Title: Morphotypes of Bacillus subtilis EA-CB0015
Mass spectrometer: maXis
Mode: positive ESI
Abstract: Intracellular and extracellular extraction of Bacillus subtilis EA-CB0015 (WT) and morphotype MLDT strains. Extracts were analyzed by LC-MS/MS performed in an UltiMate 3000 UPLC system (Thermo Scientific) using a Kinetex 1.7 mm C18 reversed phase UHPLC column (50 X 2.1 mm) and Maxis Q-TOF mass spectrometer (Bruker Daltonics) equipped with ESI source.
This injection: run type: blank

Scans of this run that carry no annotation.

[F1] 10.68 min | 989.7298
strong (>30%): 989.724
medium (5-30%): 295.264 305.248 309.279 337.306 919.686 986.799 987.745
weak (<5%): 193.159 213.060 226.952 295.948 306.250 307.247 310.278 311.296 338.320 353.224 559.486 703.482 920.695 987.651

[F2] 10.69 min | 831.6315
strong (>30%): 831.632
weak (<5%): 307.264 308.263 309.274 310.282 829.536 829.623

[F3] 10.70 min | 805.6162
strong (>30%): 805.616
weak (<5%): 120.992 135.007 162.060 195.098 198.978 231.047 239.104 272.056 283.262 284.266 298.906 308.262 309.272 318.992 329.031 379.128 443.227 532.260 549.377 550.380 641.502

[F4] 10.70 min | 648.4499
strong (>30%): 309.276 648.454
medium (5-30%): 131.091 135.119 157.033 199.007 237.105 268.966 305.244 307.281 310.256 310.285 341.190 407.129 434.273 577.481 587.558 610.490 613.431 645.521
weak (<5%): 236.905 275.120

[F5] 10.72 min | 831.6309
strong (>30%): 831.631

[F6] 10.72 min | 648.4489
strong (>30%): 309.278 648.451
medium (5-30%): 265.251 310.284
weak (<5%): 95.076 133.089 137.059 145.029 161.020 163.004 252.127 265.020 266.256 303.119 309.230 349.180 365.213 373.978 397.124 487.406 578.474 646.497

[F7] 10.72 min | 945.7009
strong (>30%): 945.701
medium (5-30%): 337.309 941.702 942.700 943.728
weak (<5%): 132.991 136.130 223.101 295.257 305.251 306.250 307.257 309.275 320.862 335.213 338.311 555.218 629.473 630.518 685.468 686.469 715.545

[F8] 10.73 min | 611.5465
strong (>30%): 611.549
medium (5-30%): 282.277
weak (<5%): 122.986 125.020 147.007 170.052 208.079 216.937 219.095 223.094 247.124 281.135 283.256 305.178 309.269 310.301 339.138 367.124 377.146 389.193 609.315 609.539

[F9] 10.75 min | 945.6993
strong (>30%): 942.711 945.699
medium (5-30%): 295.263 309.272 335.223 629.481 941.704 943.710
weak (<5%): 197.083 199.098 226.952 296.272 305.242 306.249 336.221 338.311 630.481 685.463 686.458 821.627 941.534 943.606

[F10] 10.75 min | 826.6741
strong (>30%): 307.262 309.278
medium (5-30%): 308.263 310.281
weak (<5%): 109.107 151.151 216.924 263.232 309.212 311.281 351.289 607.473 822.624 823.625

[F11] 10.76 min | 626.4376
strong (>30%): 309.279 516.248 623.045 624.025 626.433
medium (5-30%): 136.038 149.055 149.132 191.027 258.876 266.248 283.263 309.168 310.237 310.278 339.115 344.290 404.120 517.244 540.996 559.525 565.008

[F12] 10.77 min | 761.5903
strong (>30%): 761.589
weak (<5%): 101.072 176.110 221.110 224.053 226.942 237.114 261.053 279.116 309.280 332.136 333.233 479.258 595.327 626.429 640.462 690.587 691.612 757.567 758.629 759.502 759.569
